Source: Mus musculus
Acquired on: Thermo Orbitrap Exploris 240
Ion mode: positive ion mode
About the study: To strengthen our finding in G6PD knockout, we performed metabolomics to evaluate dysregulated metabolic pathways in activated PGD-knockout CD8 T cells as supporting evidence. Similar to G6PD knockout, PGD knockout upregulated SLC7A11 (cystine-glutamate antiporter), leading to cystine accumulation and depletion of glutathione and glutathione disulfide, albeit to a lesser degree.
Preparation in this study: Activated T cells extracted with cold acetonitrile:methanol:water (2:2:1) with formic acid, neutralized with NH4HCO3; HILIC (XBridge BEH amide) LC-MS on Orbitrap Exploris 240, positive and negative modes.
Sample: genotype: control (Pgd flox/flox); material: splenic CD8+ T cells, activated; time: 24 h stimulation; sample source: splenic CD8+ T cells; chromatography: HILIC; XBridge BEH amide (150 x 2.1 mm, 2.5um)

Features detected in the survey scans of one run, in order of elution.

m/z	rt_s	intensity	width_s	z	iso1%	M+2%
204.995	514	1.5e5	31	-	-	-
206.992	514	7.1e4	35	-	-	-
168.063	515	4.0e4	14	-	-	-
209.092	520	4.2e4	31	-	-	-
709.197	521	1.1e5	28	-	-	-
253.176	523	3.6e5	108	-	-	-
358.095	523	7.1e4	19	-	-	-
192.024	523	3.7e4	9	-	-	-
230.070	524	3.9e4	20	-	-	-
216.058	525	8.7e4	12	-	-	-
363.126	525	5.6e4	13	-	-	-
176.066	526	3.3e5	11	-	-	-
329.142	526	1.0e5	9	1	13	-
250.941	526	6.0e4	13	-	-	-
158.012	526	5.8e4	61	-	-	-
252.939	526	5.2e4	13	-	-	-
220.069	526	5.0e4	24	-	-	-
285.178	527	1.1e5	9	1	13	-
170.058	527	4.8e4	10	-	-	-
174.014	528	2.2e5	3	-	-	-
121.966	528	9.2e4	50	-	-	-
327.090	528	7.3e4	4	-	-	-
305.108	528	5.0e4	4	-	-	-
123.964	528	3.7e4	47	-	-	-
302.146	530	5.1e4	10	1	17	-
244.093	530	4.2e4	9	-	-	-
249.046	530	3.8e4	51	-	-	-
253.037	531	6.4e5	52	1	7	43
283.126	531	1.4e5	36	-	-	-
235.050	531	7.6e4	14	-	-	-
280.121	532	5.9e4	12	-	-	-
392.287	532	5.2e4	89	-	-	-
178.122	532	4.7e4	28	-	-	-
133.099	533	6.0e4	44	-	-	-
227.660	533	5.8e4	23	-	-	-
188.103	533	5.1e4	13	-	-	-
261.144	534	2.9e5	10	1	12	-
297.048	534	7.0e4	9	-	-	-
257.179	534	6.1e4	59	-	-	-
539.159	534	5.4e4	8	1	25	-
152.032	535	6.1e5	7	1	4	-
797.245	535	5.2e5	7	1	33	9
130.050	535	3.8e5	8	1	5	-
813.219	535	2.0e5	7	1	35	12
410.117	535	1.9e5	8	1	16	-
132.099	535	1.5e5	6	1	9	21
432.099	535	1.5e5	13	-	-	-
132.106	535	1.2e5	5	-	-	-
259.092	535	1.2e5	7	-	-	-
561.141	535	8.6e4	12	-	-	-
146.081	535	8.6e4	10	-	-	-
212.149	535	6.5e4	54	-	-	-
174.014	535	5.2e5	14	1	6	-
391.284	535	1.9e5	124	-	-	-
669.205	535	1.3e5	30	1	38	-
168.006	535	9.2e4	12	-	-	-
319.030	535	7.2e4	19	-	-	-
238.093	535	6.2e4	15	1	17	-
506.278	535	5.1e4	61	-	-	-
420.332	535	4.7e4	67	-	-	-
189.988	536	8.8e4	28	-	-	-
627.087	536	8.1e4	26	1	22	-
490.152	536	4.1e4	13	-	-	-
260.075	536	3.9e4	17	-	-	-
180.077	536	3.8e4	15	-	-	-
303.056	537	7.1e5	24	1	10	-
583.123	537	9.5e4	16	1	24	-
245.124	537	6.9e4	22	-	-	-
257.074	537	6.9e4	15	1	21	-
177.112	537	6.2e4	56	-	-	-
734.148	537	4.1e4	16	1	31	-
454.081	539	1.9e5	24	1	18	-
325.038	540	2.9e5	31	-	-	-
476.063	540	7.9e4	28	-	-	-
605.105	540	4.9e4	22	-	-	-
341.012	541	6.9e4	29	-	-	-
122.081	541	6.8e4	41	-	-	-
267.059	542	1.1e5	15	1	10	-
132.104	543	3.7e5	4	-	-	-
195.126	543	5.9e4	6	-	-	-
179.035	546	7.8e5	44	-	-	-
262.038	546	4.4e4	29	-	-	-
158.154	548	2.7e5	13	1	8	-
132.098	548	1.6e5	12	-	-	-
139.123	549	7.2e5	6	1	6	-
185.165	549	1.2e5	15	-	-	-
159.149	549	4.7e4	47	-	-	-
183.149	549	4.6e4	26	-	-	-
182.165	549	4.4e4	27	-	-	-
210.196	550	6.3e4	10	-	-	-
449.337	551	6.2e4	61	1	32	-
327.090	552	8.6e4	35	-	-	-
234.170	553	5.7e4	8	-	-	-
239.001	555	5.2e4	42	-	-	-
132.104	556	4.3e5	4	-	-	-
422.195	557	8.6e4	42	-	-	-
324.158	557	5.1e4	39	-	-	-
176.066	559	3.6e5	16	-	-	-
351.158	559	5.5e4	57	-	-	-
395.195	560	5.9e4	41	-	-	-
